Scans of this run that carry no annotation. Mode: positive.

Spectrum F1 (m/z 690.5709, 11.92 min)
210.098 3
218.034 10
219.056 1
232.081 17
233.053 3
236.097 2
250.078 5
254.011 2
268.108 1
336.127 57
337.130 9
338.186 1
350.128 97
351.135 22
352.182 5
354.110 5
368.116 12
369.163 1
463.204 38
464.254 8
477.260 12
478.168 2
479.213 1
481.229 2
495.142 1
519.298 2
563.221 100
564.223 28
565.219 3
576.178 1
577.203 56
578.229 15
579.210 5
646.395 1
671.398 2

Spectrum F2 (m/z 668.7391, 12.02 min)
196.079 15
197.169 1
200.078 3
210.103 100
211.119 11
214.100 14
215.137 2
224.093 1
228.056 27
229.058 3
314.096 3
328.128 5
359.212 1
414.266 2
441.224 8
441.868 1
442.241 5
455.121 7
455.397 2
456.254 1
459.029 4
541.241 32
542.141 5
542.340 2
543.217 2
555.136 8
555.374 3
556.244 4
557.243 1
639.952 1
640.373 6
641.305 3
642.212 1

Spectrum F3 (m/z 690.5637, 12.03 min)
196.044 1
210.050 3
217.994 5
232.068 19
233.083 3
250.047 4
268.044 2
322.138 1
336.087 43
337.087 8
338.129 2
350.127 100
351.132 21
352.124 3
354.114 4
355.101 2
368.112 8
369.167 3
382.080 1
463.180 27
464.259 6
477.207 13
478.121 2
480.963 1
481.308 2
482.221 2
495.261 3
563.227 96
564.226 19
565.272 4
577.233 56
578.232 12
579.252 3
582.126 1
591.258 1
646.307 2

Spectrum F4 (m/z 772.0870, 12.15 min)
497.080 8
498.147 18
499.123 15
499.341 6
502.166 2
510.221 10
511.176 48
513.094 44
513.991 16
514.973 25
529.272 50
531.053 23
535.586 26
544.678 24
545.802 8
550.897 12
574.022 49
590.305 3
592.772 16
594.303 83
595.053 18
670.241 80
671.053 16
682.242 15
698.146 9
711.768 5
724.836 24
726.159 100

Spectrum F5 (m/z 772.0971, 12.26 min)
225.022 26
365.340 32
376.115 18
385.209 19
395.084 30
483.147 39
496.022 33
496.960 26
497.256 69
498.084 16
499.188 53
499.959 30
501.210 27
511.103 36
512.178 17
536.554 48
538.282 29
542.334 30
543.147 49
544.992 26
552.209 19
573.402 62
574.898 17
597.157 58
597.532 67
611.052 43
611.771 34
613.240 41
669.305 86
670.260 21
698.240 27
724.964 29
726.044 27
726.309 100
727.179 21
748.414 26

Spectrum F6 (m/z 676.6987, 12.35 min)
211.093 1
218.012 12
219.010 3
232.088 6
236.046 5
250.128 3
336.111 93
337.136 17
337.987 2
350.148 47
351.143 12
352.283 2
354.110 11
355.144 2
367.995 4
368.187 3
369.209 1
449.177 17
450.223 3
463.202 33
464.238 8
465.202 2
468.233 3
477.214 2
481.296 2
549.236 58
550.207 9
551.194 3
562.243 2
563.232 100
564.207 27
565.147 5
565.269 1
668.326 44
669.323 19
670.180 2

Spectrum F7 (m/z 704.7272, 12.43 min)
210.073 3
232.070 11
233.097 3
250.097 6
349.320 1
350.141 84
351.133 19
352.156 3
364.091 1
368.118 7
369.151 2
382.116 1
477.227 24
478.200 4
495.144 2
577.223 100
578.248 19
579.277 6
590.210 1
660.323 1

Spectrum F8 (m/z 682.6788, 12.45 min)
200.047 6
210.103 100
211.083 10
228.072 27
229.073 4
328.098 5
329.082 2
427.341 1
455.237 18
456.206 2
473.011 2
555.284 31
556.256 11
653.929 1
654.375 5

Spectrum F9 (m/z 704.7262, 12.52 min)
210.117 2
232.062 16
233.084 2
250.055 6
350.131 92
351.111 18
352.081 2
364.099 1
368.118 14
477.242 23
478.234 6
495.210 3
496.220 1
577.225 100
578.212 26
579.221 4
590.204 1
660.313 1

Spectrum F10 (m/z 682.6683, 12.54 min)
200.086 7
210.097 100
211.060 8
228.108 45
229.161 3
328.131 7
329.167 2
427.155 3
428.204 1
455.228 19
456.290 2
472.968 2
555.263 40
556.249 14
654.302 5
676.229 1
677.349 1

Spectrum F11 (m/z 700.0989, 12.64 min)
210.117 3
682.341 100
683.329 40
684.334 11

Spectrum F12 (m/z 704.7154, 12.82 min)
210.024 2
232.035 15
233.004 2
250.076 4
322.083 2
336.039 1
350.121 86
351.136 19
352.136 3
364.134 7
368.150 9
369.106 1
382.148 2
463.199 1
477.188 22
478.226 9
491.293 1
495.280 2
577.222 100
578.188 22
579.211 4
590.241 2
591.271 5
592.296 1
660.361 2

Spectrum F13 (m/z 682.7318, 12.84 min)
196.051 2
200.071 6
210.104 100
211.071 9
213.965 1
214.181 1
224.019 4
228.057 47
229.056 4
229.961 1
283.053 2
328.112 7
371.147 2
428.270 2
437.239 1
441.181 2
455.182 26
456.291 4
473.150 1
537.282 2
539.305 1
555.227 40
556.290 6
557.241 2
569.270 3
654.021 2
654.291 9

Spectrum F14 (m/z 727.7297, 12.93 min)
200.099 1
210.074 25
211.083 3
228.057 6
229.119 1
455.253 7
473.188 4
555.287 6
556.185 3
654.323 2
655.236 1
681.138 1
681.836 5
682.305 100
683.333 37
684.300 5
705.888 1

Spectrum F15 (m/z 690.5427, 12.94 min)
210.087 5
218.056 7
232.077 17
233.073 2
250.049 4
336.108 36
337.100 4
350.134 87
351.173 20
352.055 2
354.106 5
368.131 11
369.088 2
463.230 27
464.155 6
477.229 11
478.258 1
481.190 2
519.232 2
561.202 3
562.191 1
563.225 100
564.246 20
565.139 2
565.338 2
577.279 52
578.245 11
579.220 3
642.260 3
643.301 3
646.252 1
682.050 6
682.336 28
683.324 15
684.248 2
688.373 2

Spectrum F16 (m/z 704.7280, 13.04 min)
232.078 15
233.077 2
250.051 6
268.093 1
350.135 100
351.109 13
352.201 1
353.173 2
364.157 3
368.155 13
369.173 3
382.157 1
477.201 25
478.194 5
577.224 90
578.242 27
579.203 5
590.277 1
591.272 3

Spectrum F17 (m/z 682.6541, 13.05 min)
200.095 7
210.108 100
211.118 11
224.151 1
228.094 34
229.091 5
310.209 1
328.107 4
370.178 1
428.260 1
441.232 1
444.783 1
455.193 16
456.207 5
472.983 3
555.239 28
556.239 9
654.325 5
655.248 3
677.210 5
678.208 2

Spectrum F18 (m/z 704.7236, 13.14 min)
210.121 1
232.061 14
232.981 1
250.046 6
336.168 4
350.098 94
351.109 19
352.070 4
364.162 2
365.078 2
368.154 8
369.087 2
477.211 25
478.225 7
480.303 1
495.271 1
496.231 1
577.228 100
578.229 22
579.193 5
591.273 3
661.335 1

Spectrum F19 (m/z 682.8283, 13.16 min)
200.130 8
210.104 100
211.049 8
224.061 5
228.091 49
229.163 5
230.084 2
327.058 2
328.701 1
329.089 1
373.156 2
373.301 2
413.116 3
420.147 3
427.071 2
430.272 1
455.206 22
456.345 3
457.228 2
473.187 1
473.712 1
553.587 1
555.274 30
556.261 13
585.310 1
592.303 2
626.459 1
636.178 1
648.478 1
654.047 2
654.247 5
654.437 3
655.381 1
662.903 1
663.262 2
671.241 4

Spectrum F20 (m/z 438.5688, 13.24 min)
201.992 3
214.023 34
215.044 5
228.021 3
240.014 16
241.008 2
241.980 4
270.040 11
271.147 2
282.058 8
284.075 2
296.170 1
298.069 4
299.082 1
308.069 3
310.078 2
324.084 3
325.164 1
326.091 1
328.143 1
350.189 1
369.173 1
420.243 100
421.238 33
422.254 7

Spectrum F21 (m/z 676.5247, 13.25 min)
196.048 2
218.028 12
219.053 3
221.011 2
232.025 5
232.199 5
236.054 3
250.079 3
254.030 3
322.061 2
336.118 95
337.132 20
338.181 3
350.121 53
351.156 7
354.072 12
368.203 3
411.122 2
415.334 2
449.205 16
450.119 2
463.208 48
464.186 5
465.138 3
481.243 2
491.129 2
526.179 1
549.225 59
550.254 8
563.205 100
564.223 18
565.152 5
577.164 2
591.303 2
602.367 2
631.316 2

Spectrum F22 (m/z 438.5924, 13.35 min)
202.006 3
214.040 36
215.048 6
228.069 2
240.047 13
241.058 3
242.040 4
254.068 1
270.125 11
271.110 1
282.148 8
283.097 2
284.066 3
298.289 11
299.040 2
299.331 1
308.207 1
310.085 1
324.182 2
326.114 1
326.994 1
340.105 1
408.269 21
420.244 100
421.203 31
422.184 5
422.395 2

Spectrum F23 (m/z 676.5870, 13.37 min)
218.060 11
219.020 1
232.069 6
233.084 1
236.081 5
237.075 2
254.085 2
336.104 84
337.095 20
338.120 4
350.111 39
351.139 9
352.035 3
354.074 13
355.100 1
368.158 7
369.025 1
373.178 1
445.118 1
449.246 16
450.196 4
459.522 1
463.200 26
464.263 5
480.943 1
481.288 4
549.220 47
550.152 9
551.148 1
563.238 100
564.177 22
565.201 5
629.210 1
631.316 1
648.220 1
657.290 2

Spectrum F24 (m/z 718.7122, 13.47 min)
232.071 8
233.090 1
246.061 7
250.154 2
250.956 1
264.073 1
350.118 30
351.110 9
364.151 68
365.133 17
366.038 2
368.154 4
382.165 8
383.261 1
448.428 1
477.186 8
478.181 4
479.188 1
491.219 23
492.181 4
495.218 3
575.297 1
591.245 100
592.194 31
593.282 6
605.202 2

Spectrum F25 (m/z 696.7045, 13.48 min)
200.034 15
210.108 100
211.116 11
213.998 3
224.107 83
225.122 7
228.065 35
229.088 6
242.111 28
313.116 3
342.079 3
343.125 2
433.181 2
443.182 2
455.212 10
456.118 3
469.219 14
470.256 4
484.243 2
486.530 3
568.534 2
569.246 53
570.256 21
603.303 2
606.241 2
652.406 4
653.348 2
668.378 11
677.327 2
679.270 2
686.835 2
690.426 2
691.411 11
692.354 7
694.236 3
695.122 2

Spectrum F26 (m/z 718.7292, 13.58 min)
228.061 1
232.077 10
246.079 10
250.042 2
268.247 1
350.137 30
351.149 6
352.209 1
364.123 77
365.155 18
368.194 4
382.170 6
383.068 1
477.195 10
478.160 2
491.198 19
492.192 4
509.100 2
575.405 3
576.411 3
591.251 100
592.250 36
593.238 4
604.351 1
605.262 1
617.344 1
681.772 1

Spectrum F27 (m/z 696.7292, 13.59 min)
210.076 32
211.108 2
224.061 26
225.109 3
228.079 9
242.112 10
341.241 5
342.241 5
415.139 6
417.252 2
455.228 4
456.222 3
469.215 6
470.173 3
482.585 2
487.177 2
489.182 2
515.805 2
516.312 12
516.833 4
517.288 100
517.757 46
518.279 40
518.797 15
523.368 2
541.554 2
569.251 16
570.288 4
601.439 13
602.301 2
602.489 2
603.365 2
621.617 2
668.356 5
675.326 3
677.328 2

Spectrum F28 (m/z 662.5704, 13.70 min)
196.115 2
218.025 12
236.052 6
254.047 2
308.191 1
323.111 1
336.107 88
337.095 17
338.149 3
350.201 1
354.114 10
355.021 2
377.148 1
449.210 33
450.192 7
451.222 1
463.183 1
467.211 2
489.189 1
495.137 2
549.215 100
550.176 30
551.210 11
552.277 1
562.162 1
607.192 2

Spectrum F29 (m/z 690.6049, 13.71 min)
218.100 9
232.077 12
233.011 3
250.092 2
336.120 47
337.122 11
350.124 88
351.104 20
352.094 2
354.163 6
368.178 11
405.053 2
418.209 1
463.193 25
464.204 5
466.183 2
477.247 14
478.248 2
479.261 3
481.229 5
495.297 2
511.241 2
511.745 3
548.269 2
563.230 100
564.234 21
565.199 4
577.223 51
578.251 17
579.122 2
642.284 4
643.291 4
646.230 4
655.315 2
659.301 2
672.392 2

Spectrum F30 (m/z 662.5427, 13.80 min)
196.079 2
218.038 10
219.186 1
236.052 3
322.190 1
336.094 88
337.126 15
337.988 1
354.061 5
354.236 1
355.155 2
367.084 2
421.186 1
449.202 24
450.181 7
451.165 1
462.054 2
467.189 2
482.727 2
483.182 2
495.152 2
536.161 1
549.219 100
550.194 21
551.270 7
552.187 2
562.272 1
563.131 1
607.226 6
608.148 1
650.647 1
654.902 1
655.239 1

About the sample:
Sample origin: Fungi
Acquired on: amaZon X
Preparation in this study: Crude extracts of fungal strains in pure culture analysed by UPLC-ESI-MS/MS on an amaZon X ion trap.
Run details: material: crude extract of pure fungal culture; setting: root endosphere isolate; method: UPLC-ESI-MS/MS, amaZon X
Data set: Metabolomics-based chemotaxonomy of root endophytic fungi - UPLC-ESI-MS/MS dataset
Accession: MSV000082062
